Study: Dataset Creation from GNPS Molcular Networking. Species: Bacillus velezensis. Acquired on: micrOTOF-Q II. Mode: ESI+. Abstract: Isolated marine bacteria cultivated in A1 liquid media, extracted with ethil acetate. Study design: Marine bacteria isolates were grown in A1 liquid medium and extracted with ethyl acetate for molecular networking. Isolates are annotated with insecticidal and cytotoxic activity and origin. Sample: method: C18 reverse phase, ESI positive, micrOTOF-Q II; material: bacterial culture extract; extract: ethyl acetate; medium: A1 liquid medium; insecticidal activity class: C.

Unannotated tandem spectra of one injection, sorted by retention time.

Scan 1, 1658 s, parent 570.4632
91.0460;13.7
95.0816;19.4
105.0688;41.4
107.0800;20.7
109.1045;14.6
119.0849;21.2
121.0903;10.1
129.0684;10.6
131.0765;13.3
133.0949;14.0
136.0645;13.8
263.1740;10.3
269.1897;9.5
293.2207;18.9
307.2083;10.3
315.2862;13.9
321.2188;11.2
325.2132;9.4
329.1670;17.4
337.2281;12.4
339.2291;51.8
340.2307;11.5
349.2141;16.1
365.2285;9.7
367.2371;14.3
371.2263;78.0
372.2217;9.7
421.3338;10.3
427.2978;12.6
445.3036;47.2
446.3212;15.0
464.3135;10.1
487.3186;13.8
553.4216;100.0
554.4344;37.7
555.4422;11.0

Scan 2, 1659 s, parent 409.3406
94.0631;1.6
95.0777;2.0
97.0860;3.0
98.0998;1.7
105.0647;5.6
106.0703;3.0
107.1064;2.1
108.1196;2.0
110.0914;1.7
112.1259;1.8
114.0471;2.2
115.0577;2.0
117.0615;1.4
119.0889;1.6
125.1004;1.4
126.0978;1.6
139.1203;3.0
140.1012;20.1
141.1159;2.6
185.1272;1.5
186.1263;1.8
251.0408;4.1
270.0126;1.8
273.1413;2.8
283.1951;1.4
295.1878;1.8
299.2637;1.4
301.1801;4.5
325.1390;1.5
368.2383;1.8
373.3096;2.6
388.1920;1.9
391.3288;25.2
392.3287;16.5
407.2900;3.2
409.3401;100.0

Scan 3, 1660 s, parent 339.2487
93.0580;8.1
94.0620;10.9
95.0810;8.3
100.9772;2.1
105.0655;14.1
109.0593;9.2
109.1162;6.8
111.1142;6.6
116.1022;5.3
128.8389;3.4
155.0988;8.5
293.2246;6.0
299.9866;6.4
303.2676;4.3
306.0653;0.9
320.3094;5.7
321.2906;9.1
323.1633;2.1
323.2702;6.2
325.2271;7.9
336.6683;3.0
337.0723;0.9
337.2273;22.1
339.2462;100.0

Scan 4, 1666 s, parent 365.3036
91.0458;17.2
95.0443;16.5
105.0591;19.0
106.0644;15.0
107.0854;11.7
109.0916;14.6
116.0594;16.1
121.0901;12.5
127.1142;13.9
129.0918;14.3
146.1459;9.2
158.9774;11.7
251.0549;10.6
256.1909;18.7
261.1278;12.8
267.0758;8.8
273.2291;19.0
277.2098;24.5
278.2212;20.9
285.0839;11.7
295.2254;100.0
296.2191;26.4
303.2264;8.8
305.2250;11.7
311.2684;7.0
318.1796;19.4
321.0958;7.3
329.3035;9.5
333.1877;13.2
334.1552;28.9
336.9124;13.5
348.2991;5.5
348.7992;7.0
349.2802;4.8
363.0898;9.5
363.2790;6.6

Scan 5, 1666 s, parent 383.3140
91.0481;11.6
93.0627;12.6
98.0563;19.1
103.0563;15.2
105.0642;28.9
106.0694;15.2
119.0852;10.8
121.0966;13.0
128.0568;11.9
131.1054;16.2
145.0627;12.6
149.0903;16.6
260.2077;10.5
273.0339;10.8
277.2102;100.0
279.1531;14.4
282.2863;10.8
289.0250;13.7
291.2391;13.4
292.2227;13.7
295.2251;97.1
299.2556;18.8
305.0064;11.9
307.2632;31.1
321.2067;10.1
322.2569;12.3
326.0869;12.3
331.3036;20.9
337.0354;9.4
340.2482;12.6
347.2624;12.3
349.3112;14.4
363.2309;14.1
365.3020;33.2
366.3059;12.6
381.2570;21.7

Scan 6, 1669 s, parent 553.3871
91.0513;30.5
93.0679;18.6
95.0825;38.8
105.0663;48.3
106.0721;14.4
107.0842;35.8
109.1017;23.7
111.0722;20.4
119.0839;24.4
121.0978;18.2
135.0876;14.8
145.1246;14.8
279.2220;14.6
283.1945;13.6
289.1909;19.7
291.2126;15.1
292.2095;14.6
293.2203;31.7
299.2567;18.7
306.2354;25.9
307.2071;35.8
317.2277;12.4
321.2154;26.0
325.2054;19.9
329.2241;13.1
333.2321;20.4
335.2017;12.9
339.2263;88.7
340.2233;16.6
371.2234;27.2
427.2813;12.8
445.3016;100.0
446.3119;32.2
463.3181;42.8
464.3098;12.6
551.3522;34.5

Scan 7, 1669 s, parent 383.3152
82.8956;22.7
93.0691;36.8
95.0436;29.4
105.0693;30.7
107.0777;24.5
109.1010;45.4
111.0963;27.6
114.0662;23.3
119.0831;25.1
121.0933;36.8
128.0641;26.4
128.9565;24.5
139.0709;27.6
199.1276;23.3
251.0511;20.9
252.0480;75.4
253.0554;29.4
253.2225;21.5
269.2479;21.5
273.0302;100.0
274.0192;22.1
277.0449;22.1
277.2156;90.2
278.2177;22.7
295.2190;84.0
296.2445;22.7
313.2570;33.7
320.2854;24.5
326.1859;38.0
335.2862;23.3
350.3141;28.8
364.3289;22.1
365.1616;28.8
365.3135;87.1
366.2841;39.9
381.2899;22.1

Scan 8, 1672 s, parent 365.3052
93.0587;4.4
96.0478;11.3
99.0657;8.5
103.0628;9.9
105.0602;10.2
107.0838;21.8
119.0903;14.7
142.1019;14.3
152.0699;10.9
153.0821;11.6
157.0445;5.5
250.1896;4.4
251.0487;100.0
252.0440;61.4
260.1699;18.1
272.8923;5.5
272.9902;4.8
273.9684;4.1
276.2250;8.5
277.2211;59.7
278.2315;8.2
289.3012;13.6
292.0581;14.7
295.2115;13.6
310.3055;9.2
315.1850;10.6
319.2237;9.9
323.2333;10.6
327.2831;9.6
334.2509;9.2
346.2040;8.5
347.1657;19.5
349.2190;5.1
361.3149;7.5
363.2881;15.7

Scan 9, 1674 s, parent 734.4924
95.0818;4.2
105.0686;4.2
123.1089;4.3
127.0706;4.3
136.0777;9.3
157.0829;5.8
291.1532;4.7
295.1612;100.0
296.1718;20.5
301.1765;4.4
311.2869;8.1
324.2711;5.5
423.3074;4.4
440.3318;54.6
441.3464;12.1
485.3282;7.6
513.3156;8.7
579.5111;5.2
586.3890;8.0
593.5417;6.2
603.4048;10.4
604.3931;5.7
626.4212;5.8
698.4667;5.6
699.4763;4.2
715.5259;5.2
716.4800;22.7
717.4838;11.1
718.4751;6.3
719.4688;6.9
731.4537;4.5
732.5053;11.3

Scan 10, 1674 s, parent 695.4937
107.0450;4.4
111.0394;4.4
142.0505;4.4
273.1736;4.8
295.1521;9.2
296.2051;6.4
310.2448;10.0
313.7254;4.7
336.1326;4.4
338.2385;8.3
356.2395;10.6
358.2684;16.8
359.2702;8.6
383.2980;6.8
423.2862;10.1
447.2866;4.7
449.3040;6.6
451.3271;11.1
469.3216;39.0
470.3361;13.3
471.3636;5.0
476.4117;4.9
509.4477;17.8
516.3739;4.6
554.3995;4.6
564.4070;9.0
582.4099;44.2
583.4241;18.3
591.3671;11.8
659.4993;5.2
667.5010;15.1
676.4152;7.3
677.4607;5.4
692.4029;8.8
693.4236;22.4
695.4870;100.0

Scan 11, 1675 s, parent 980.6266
120.9639;17.8
255.2256;19.8
269.1930;21.9
283.2195;26.0
301.1801;17.4
310.1974;21.9
311.3013;23.6
316.1140;36.0
324.1890;18.6
328.2044;38.8
339.2165;21.1
351.2440;16.9
394.0141;19.0
408.2830;18.6
409.2671;23.1
423.3207;66.9
425.2144;31.4
427.2559;23.6
428.2750;35.5
434.2921;20.7
435.2350;17.8
441.2728;28.1
496.3202;22.7
504.2252;22.7
522.3511;18.6
525.2941;17.8
531.2922;17.8
542.0379;17.4
575.3470;35.5
671.4106;35.1
672.4507;24.4
716.4796;27.3
798.4928;18.6
887.7314;17.4
966.5558;22.7
980.6340;100.0

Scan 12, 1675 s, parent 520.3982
95.0815;6.0
97.0596;5.8
117.0885;36.7
118.0619;5.8
119.0809;11.6
126.0850;6.6
262.2015;8.9
270.0727;68.3
271.0841;9.2
273.0402;6.0
285.2394;6.6
288.0826;100.0
289.0899;27.7
291.2180;37.4
300.0762;11.5
312.2725;6.3
330.1258;16.6
335.2003;6.7
342.1333;9.3
344.0760;23.3
349.2545;18.8
353.2365;6.1
374.1096;6.2
376.2194;6.6
386.1243;12.4
404.1229;23.8
407.2970;16.7
425.3025;8.1
446.1769;31.4
481.3271;7.4
483.3785;7.6
487.2997;9.3
488.3087;7.1
489.4591;6.0
517.3293;7.1
518.3268;50.0

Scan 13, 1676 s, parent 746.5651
100.0424;2.4
101.0657;2.5
104.1110;2.3
106.0635;2.6
110.1029;2.7
130.0487;2.5
131.0612;4.4
133.0888;5.9
265.1406;2.4
295.1836;3.0
299.6986;2.3
309.2043;3.3
317.2385;2.4
328.7280;3.0
331.2434;2.9
353.2144;3.6
380.1642;2.8
384.2876;2.5
419.2098;3.4
423.3074;7.3
424.3140;4.3
427.3123;2.4
480.2845;2.4
501.2724;13.9
502.2856;7.3
507.9393;3.0
547.3276;53.3
548.3265;16.6
605.5354;2.4
622.7877;3.4
625.3897;2.4
716.5103;4.4
729.5151;10.0
730.5360;4.6
744.4201;12.9
746.5571;100.0

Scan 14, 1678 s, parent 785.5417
133.0819;68.2
283.1659;35.4
285.2703;43.6
286.2787;100.0
295.6869;41.8
297.2293;44.6
298.7333;38.2
311.2061;37.3
316.1270;49.1
316.2728;45.5
327.0779;47.3
327.7596;38.2
329.3136;37.3
356.1438;38.2
358.1930;37.3
411.2762;43.6
415.3218;43.6
415.8060;40.9
423.3087;94.5
443.2929;71.8
446.1008;41.8
458.2975;52.7
461.2740;40.9
462.2903;37.3
474.2865;38.2
501.2889;40.9
524.8239;57.3
544.3328;52.7
547.3669;53.6
564.7933;46.4
582.3512;37.3
632.3941;50.9
651.4525;45.5
718.9558;37.3
777.0092;50.0
777.5120;53.6

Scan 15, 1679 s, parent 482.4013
89.0538;10.7
95.0807;9.3
105.0691;24.0
106.0676;11.6
107.0772;20.5
117.0844;10.4
119.0759;15.6
177.1176;10.5
273.2273;23.6
279.2065;9.8
281.2032;13.3
283.0334;18.5
283.1745;100.0
297.1952;11.1
299.0653;16.2
299.2669;15.6
300.0663;11.8
301.0685;16.2
306.1904;11.1
345.2497;9.5
355.1492;19.8
356.0780;14.7
359.0208;9.6
370.1494;9.5
431.2997;10.0
435.2807;13.1
441.2986;26.4
443.2356;11.1
445.2935;27.6
462.2828;14.7
463.3182;10.0
464.2814;9.1
465.3675;90.2
466.4601;35.4
480.2891;71.1
480.4343;13.5

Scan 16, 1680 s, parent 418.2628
91.0493;9.4
95.0795;4.2
105.0673;6.3
107.0771;4.6
109.1001;7.6
121.0986;6.2
129.0100;4.0
259.2062;4.9
270.0783;7.0
277.2159;53.7
278.2145;7.8
281.2038;4.6
295.2250;100.0
296.2339;6.9
302.0992;28.0
303.1189;5.7
339.2793;4.6
347.2858;9.5
348.3055;4.2
350.1989;23.5
361.2140;4.3
362.2052;24.5
365.3045;69.0
366.3037;19.9
367.2228;5.4
367.3087;10.0
418.2619;60.9

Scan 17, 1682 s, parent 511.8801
91.0477;74.0
94.0697;39.4
102.0796;41.7
105.0754;67.7
107.0532;41.0
108.0866;33.9
116.0677;37.8
117.0847;38.6
177.1116;37.0
256.2572;35.5
267.2297;34.6
269.2459;35.5
273.2277;35.5
274.1650;34.6
279.2122;33.1
296.0335;34.6
301.2494;46.5
311.2266;78.7
324.9252;40.2
325.2107;61.5
327.1834;57.5
339.2209;42.5
339.3170;34.6
349.2121;35.5
410.2322;33.9
459.2695;51.2
460.2929;49.6
461.2646;36.2
464.3246;35.5
468.3739;41.7
470.4041;35.5
495.3837;36.2
496.3539;34.6
509.4185;100.0
509.5366;79.5
510.3761;69.3

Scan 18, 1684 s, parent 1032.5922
328.1888;1.1
339.2326;1.2
342.2043;1.5
342.3215;1.2
353.2437;1.6
356.2495;1.8
370.2587;2.0
371.4360;1.4
387.2474;1.1
423.3097;1.1
441.2723;2.1
445.3043;1.1
455.2859;1.6
465.2980;2.5
483.3157;1.3
526.3995;1.3
554.3699;1.1
592.3395;2.0
596.3956;1.3
635.3673;1.1
671.7014;1.0
673.3892;1.1
677.4163;1.1
685.4421;3.1
691.4887;1.2
701.4527;1.1
716.4133;1.1
723.4346;4.1
724.3774;1.2
788.4152;4.1
790.4081;2.1
920.5181;2.5
1000.5973;1.4
1004.5704;1.0
1018.6583;1.9
1032.5945;100.0

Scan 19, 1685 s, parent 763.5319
107.0850;24.3
109.1007;24.3
119.0892;19.8
150.0971;23.7
273.7045;35.6
281.2124;27.1
282.1802;28.2
283.1727;24.9
285.2814;46.9
303.6889;23.2
304.2012;20.9
308.2747;22.6
325.2479;20.9
326.2158;23.2
327.7587;89.3
331.1182;20.3
336.3159;22.0
348.2411;19.8
350.2649;22.6
379.3876;23.7
397.2240;23.7
422.2955;22.0
440.1138;21.5
450.2836;28.8
467.2970;23.2
475.3857;22.6
515.8259;46.3
564.2570;20.3
573.3522;26.6
633.4126;20.3
696.4211;21.5
749.4185;22.6
750.5107;23.7
756.1227;27.1
761.6305;27.1
763.5314;100.0

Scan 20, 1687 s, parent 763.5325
102.0505;51.4
115.0718;56.0
125.0916;48.6
136.0765;35.8
285.2736;41.3
286.1805;36.7
290.7409;36.7
291.2152;36.7
295.1664;87.2
298.0876;36.7
302.7277;36.7
317.7686;56.9
329.3000;100.0
349.8100;50.4
353.2144;68.8
365.1581;36.7
366.2667;68.8
368.2804;36.7
397.2926;41.3
413.7420;37.6
417.4451;54.2
478.1187;41.3
503.2606;44.0
541.4373;38.5
547.3333;37.6
564.3612;37.6
568.9324;39.5
571.3417;38.5
577.5135;97.3
591.3353;36.7
631.3807;41.3
661.9617;38.5
741.6068;42.2
755.5203;39.5
756.0772;37.6
760.5312;55.0

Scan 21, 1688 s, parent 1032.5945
245.1801;1.2
310.2073;1.1
342.2023;1.3
352.2122;1.7
355.2500;1.1
360.1930;1.3
370.2077;2.0
394.2778;2.1
415.2879;1.3
426.2344;1.2
435.2249;1.1
437.3248;1.5
441.2550;1.1
447.6825;1.8
465.2940;3.5
483.3020;3.7
537.2917;1.1
578.4418;1.1
580.3474;1.2
646.3868;1.4
685.4459;1.7
723.3992;4.8
725.4024;1.6
748.6068;1.5
788.0758;1.1
788.4171;4.8
789.4979;1.2
790.3987;1.1
806.4254;1.3
857.1101;1.7
919.5461;2.0
920.5356;1.3
921.5412;1.1
922.9146;1.2
1018.6280;2.2
1032.5964;100.0

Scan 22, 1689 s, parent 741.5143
89.0573;50.0
91.0473;63.0
97.0973;46.7
105.0858;44.6
107.0827;47.8
133.0817;97.8
177.0969;45.7
211.8566;46.7
265.1694;44.6
266.1000;81.5
267.1327;43.5
272.1960;57.6
285.2805;90.2
295.6882;52.2
325.2037;94.6
327.7598;91.3
329.1133;52.2
330.2212;53.3
337.1601;50.0
353.2056;53.3
363.1664;52.2
372.7768;52.2
395.3159;43.5
405.7557;44.6
435.7737;43.5
441.2417;52.2
442.2840;71.7
493.3219;45.7
541.4466;55.4
569.4189;46.7
572.3800;68.5
603.5007;100.0
696.4041;45.7
724.5071;52.2
732.9739;45.7
733.5183;60.9

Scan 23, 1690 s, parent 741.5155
111.1111;43.4
117.0884;40.3
133.0844;56.6
265.1776;37.2
273.6994;62.0
282.0721;41.1
285.2750;97.7
295.6820;100.0
296.1828;57.3
309.1806;49.6
314.7908;43.4
317.1356;38.0
327.7665;37.2
328.2732;41.1
329.3155;37.2
333.1528;35.7
339.2501;38.0
340.2114;52.7
340.7035;37.2
341.1737;38.0
349.7741;49.6
353.2143;59.7
362.2217;45.7
377.2286;38.0
411.3611;39.5
415.2516;36.4
417.3558;43.4
441.2515;83.7
507.7373;38.0
521.3912;37.2
547.3046;41.1
567.4359;48.1
711.4808;39.5
726.5186;41.1
732.9814;61.2
739.5506;41.1

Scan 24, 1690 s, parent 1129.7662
326.2400;7.0
328.1871;13.7
356.2383;43.6
357.2553;9.1
414.2525;8.5
423.3098;4.8
428.2986;4.1
441.2711;39.1
442.2667;10.6
451.3019;6.2
469.3241;63.1
470.3290;19.1
471.3491;4.6
513.3323;8.2
526.3449;7.7
582.4016;41.4
583.4114;9.9
667.4247;6.5
681.4851;19.7
682.4817;6.4
685.4533;7.1
739.4761;4.1
757.5079;22.1
758.5091;9.1
818.4886;5.1
909.5898;5.1
994.6293;6.4
1094.7269;100.0
1095.0139;5.6
1095.7279;58.5
1096.7363;19.9
1097.7272;4.1
1112.7214;15.7
1113.7417;6.6

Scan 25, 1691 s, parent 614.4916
133.0859;7.1
291.2180;4.1
315.2908;7.0
371.2264;9.7
415.2523;100.0
416.2551;21.6
597.4515;26.1
598.4617;11.2
614.4833;48.4

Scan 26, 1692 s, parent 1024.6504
283.1992;5.4
311.2096;4.0
312.1588;5.3
328.2162;6.9
330.1621;4.2
331.1617;4.3
338.2254;13.4
339.2260;4.0
342.1998;3.0
356.2403;5.5
358.2997;2.8
360.2111;3.2
397.2382;4.5
423.3197;4.8
425.2270;8.1
441.3139;3.7
443.2453;12.7
444.2595;4.3
451.3059;4.8
452.3168;3.4
461.2573;3.3
469.3156;4.4
470.3186;3.4
471.2691;7.4
528.3394;7.4
554.4122;3.8
556.3329;6.9
582.4315;4.6
583.4028;5.6
584.3826;2.9
687.4095;9.2
688.4116;5.7
689.4197;5.5
1016.6099;5.3
1017.6039;6.0
1024.6451;100.0

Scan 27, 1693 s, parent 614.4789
327.1971;9.7
415.2503;100.0
416.2548;18.8
459.2794;4.2
479.2879;5.2
597.4490;12.9
598.4545;6.8
614.4764;48.6

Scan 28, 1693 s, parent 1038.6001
283.1982;2.6
328.2113;3.5
329.1909;1.8
338.2356;3.6
342.2295;2.6
355.2116;2.3
356.2240;2.4
357.2565;1.8
423.2910;3.8
425.2398;3.0
437.2728;1.7
441.2989;5.0
443.2507;2.5
473.2900;2.1
554.4018;1.7
582.4112;2.0
656.4218;3.5
667.4774;2.2
678.4128;2.5
696.4259;12.5
697.4240;5.6
711.4066;2.7
730.3979;2.6
794.4602;2.4
896.5049;2.6
994.6292;5.8
995.6581;3.9
1020.5987;8.9
1020.8558;1.8
1021.6038;5.2
1022.6514;13.1
1023.6753;5.5
1024.6437;5.7
1025.6594;4.1
1026.6716;1.8
1038.6047;100.0

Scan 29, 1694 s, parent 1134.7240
270.0272;5.1
319.1394;5.7
338.2448;5.2
358.3023;5.6
395.2856;7.6
450.1446;5.1
469.3251;21.3
470.3269;11.3
471.3267;8.0
479.2773;5.3
517.3107;7.1
518.3328;6.5
533.2940;5.7
536.3492;8.5
538.1034;5.6
554.3190;5.7
566.3890;5.6
584.2736;6.5
603.5307;7.7
713.3720;7.4
744.3240;5.8
746.4648;5.4
779.4786;5.1
805.3248;8.7
818.4846;8.0
819.4896;10.9
832.3856;5.3
998.6251;6.0
1035.1931;7.3
1038.5980;16.4
1062.9258;8.1
1077.5508;6.0
1096.7373;11.9
1102.5610;5.4
1132.6851;7.7
1134.7173;100.0

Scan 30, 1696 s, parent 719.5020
109.0963;28.3
130.0361;54.6
133.0830;100.0
252.1598;38.6
265.1547;31.4
273.2215;31.9
279.1737;39.2
285.2749;82.4
295.7020;72.2
305.7500;48.9
309.1979;57.7
316.1299;35.0
327.7616;64.4
338.1298;31.4
349.7727;68.0
350.2601;68.5
352.3192;28.3
353.2195;38.1
371.7782;46.9
415.2519;44.3
421.2792;28.9
441.7468;38.6
457.2767;41.2
472.8004;34.0
473.3167;35.0
506.9276;31.4
576.3489;35.0
579.5336;58.2
612.8676;78.8
630.3015;30.4
699.4855;29.9
703.4688;31.4
704.4149;31.4
710.9902;33.5
711.4833;67.0
717.4549;50.0

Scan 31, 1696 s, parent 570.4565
91.0583;4.0
105.0674;6.1
119.0911;5.9
131.0775;5.7
133.0924;6.7
283.1987;4.6
327.1920;7.0
339.2315;5.3
353.2075;4.9
371.2243;100.0
372.2349;19.1
445.3036;6.0
553.4263;26.0
554.4323;6.4
557.3977;4.6
570.4507;24.8

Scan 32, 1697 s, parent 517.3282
106.0702;1.9
109.0671;2.3
115.0474;2.2
130.0322;2.5
164.0905;2.1
173.0885;1.9
269.1772;2.0
270.0760;10.6
288.0780;22.0
300.0869;3.2
309.2665;2.1
312.1198;3.0
316.1570;1.8
327.1914;1.8
329.1635;2.1
330.1362;5.1
342.2775;1.8
344.0695;3.0
349.3485;2.2
357.1390;2.8
365.2054;3.5
374.2567;1.7
386.1310;2.0
404.1386;6.7
437.2765;2.0
441.3080;3.8
444.9858;2.5
449.3488;1.7
481.3045;2.7
484.3739;1.7
486.3073;2.1
501.3015;2.1
514.5187;3.8
515.2795;5.1
515.5204;2.3
517.3223;100.0

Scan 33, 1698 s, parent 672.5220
118.0825;6.3
119.0796;15.8
133.0945;5.9
173.1531;5.9
270.0427;9.5
271.1426;5.9
273.2409;6.3
291.2166;8.0
298.7281;7.9
303.1888;6.9
310.2191;5.9
313.7491;7.8
317.2509;6.5
323.2861;5.9
342.2474;6.1
353.2675;7.8
355.1408;5.9
357.1399;7.1
360.2589;9.9
382.2790;7.3
389.1724;6.4
423.3078;84.2
424.3165;18.0
425.2156;14.4
464.3338;6.7
484.3621;6.3
496.4164;5.9
499.3241;5.9
513.2787;6.3
516.2986;6.3
537.2586;10.2
619.4280;9.4
655.4983;26.0
656.4975;6.3
670.6074;6.7
672.5199;100.0

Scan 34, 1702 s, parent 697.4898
97.0679;26.2
117.0905;45.3
126.1017;26.2
133.0917;82.7
285.2762;78.0
287.1586;35.5
293.2108;29.0
299.2458;49.5
306.7505;28.0
308.2262;26.6
309.1759;43.5
318.2010;53.3
328.2686;25.7
328.9199;26.6
329.3054;79.4
330.3127;30.4
337.2243;33.6
370.2253;27.6
372.7767;36.5
389.3366;29.9
398.2341;28.0
423.3081;60.3
452.3247;27.1
509.4452;86.0
510.4625;62.6
511.4448;30.4
529.3480;29.9
567.4764;30.4
569.9233;32.7
571.3441;28.5
583.3423;34.6
591.3751;31.3
680.4171;29.9
688.9650;61.7
694.5114;61.2
695.4597;100.0

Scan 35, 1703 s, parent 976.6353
161.1107;18.4
279.1836;24.4
310.1992;68.8
311.1814;22.0
313.1404;19.2
324.1729;48.8
328.2064;55.2
342.1979;52.4
346.1778;22.8
380.2058;18.4
381.2431;23.2
395.2574;23.2
423.2855;58.8
428.7177;23.6
441.2734;100.0
442.4158;18.4
443.2253;31.2
454.1067;18.4
459.3066;26.4
501.2863;31.2
514.3175;18.4
516.2300;19.6
538.2939;35.6
540.3568;20.4
554.3790;22.0
555.3655;18.8
615.4738;20.8
618.3003;22.4
627.3825;22.8
667.4445;55.2
668.4650;19.6
671.4208;54.4
672.4551;18.8
750.4481;19.6
962.6273;31.6
976.6209;24.8

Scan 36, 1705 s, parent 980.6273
282.1977;10.5
297.1822;8.9
300.2078;5.4
310.1966;30.6
311.1979;17.7
312.2039;6.8
315.2534;5.2
316.2581;6.2
326.2493;4.8
328.1951;39.6
329.2027;19.3
342.2000;14.1
343.2000;7.9
346.2481;6.0
377.2587;5.2
395.2808;9.9
396.3416;5.1
423.2809;11.8
424.2876;14.2
427.2779;9.1
441.2834;28.9
442.2805;14.1
522.3540;6.3
536.3749;6.4
537.3531;5.3
540.3408;5.3
554.3560;6.2
555.3691;6.8
573.3740;5.8
653.4426;6.2
654.4506;8.3
671.4311;34.0
672.4199;30.8
673.4283;5.4
963.6226;5.3
980.6188;100.0

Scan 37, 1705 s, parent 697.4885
117.0894;23.4
131.0770;16.6
133.0871;51.7
177.1096;12.5
265.1691;15.8
285.2724;68.0
288.1468;12.9
295.6932;27.1
297.7253;15.8
309.1755;50.4
317.6991;14.8
327.7584;38.7
329.3090;49.2
349.2029;12.3
349.7808;13.1
350.7717;14.6
353.2140;24.2
397.2463;13.9
407.2152;16.2
441.2628;25.2
452.3679;20.7
480.3809;12.3
509.4459;37.9
531.3105;13.9
563.4039;17.2
564.3411;18.2
567.4324;14.8
590.8536;24.4
628.4741;19.3
661.3948;13.1
688.9785;32.4
689.4715;24.0
689.9595;24.0
694.5143;13.3
695.4231;37.7
697.4870;100.0

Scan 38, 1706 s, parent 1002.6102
107.0745;0.5
109.0618;0.5
136.0715;1.0
287.1911;0.5
356.2420;0.5
391.2798;1.4
392.2792;0.7
423.3045;1.0
463.2402;1.2
594.3339;1.0
595.3271;0.5
629.4120;0.9
630.4048;0.6
647.6599;1.5
648.6608;0.6
674.4550;0.8
675.4573;0.7
676.4067;0.6
693.4103;5.4
694.4102;4.0
700.4379;1.5
701.4428;0.8
765.7697;1.1
772.4460;4.1
773.4415;2.5
774.4427;1.4
790.4690;0.6
791.4448;0.6
791.7267;0.5
859.6011;0.7
903.5331;4.1
904.5296;2.5
905.5645;1.1
930.6374;1.2
931.6117;1.1
1002.6052;100.0

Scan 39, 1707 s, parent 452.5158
91.0439;1.1
95.0510;1.2
112.0774;1.1
116.0630;1.1
117.0652;1.3
119.0658;1.0
127.0743;1.2
129.0719;1.2
141.1053;1.1
143.0698;1.1
239.1431;1.2
263.1409;1.0
265.1631;1.0
279.0905;1.0
281.1426;1.1
299.1969;2.5
307.1921;1.0
313.1766;1.0
325.1821;1.2
335.1938;2.0
338.1309;1.1
341.1991;1.0
342.1994;1.9
345.1791;1.5
352.2172;1.3
354.3200;1.2
358.3058;1.1
363.1927;4.8
381.2036;3.6
382.4102;1.3
407.3333;1.1
413.2292;1.4
419.3752;1.0
434.2041;1.2
450.3606;3.8
452.5146;100.0

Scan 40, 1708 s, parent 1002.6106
309.1387;0.6
316.1380;0.6
320.2464;1.3
391.2705;1.1
463.2445;1.3
530.3718;0.8
538.3293;0.6
556.2776;0.7
594.3388;0.9
603.3446;0.7
629.6592;0.6
630.4175;0.9
647.6493;1.2
693.4150;7.0
694.4118;2.5
700.4437;1.9
701.4549;1.5
772.4374;5.0
773.4459;2.8
786.7107;0.6
790.4380;0.6
809.7046;1.8
872.5432;0.7
903.5460;3.5
904.5233;3.2
904.8084;0.7
930.6165;1.1
932.6517;0.6
950.3575;0.6
984.5922;1.2
988.5250;0.7
997.7348;0.6
998.4062;0.8
998.7468;0.7
999.8394;0.6
1002.6050;100.0
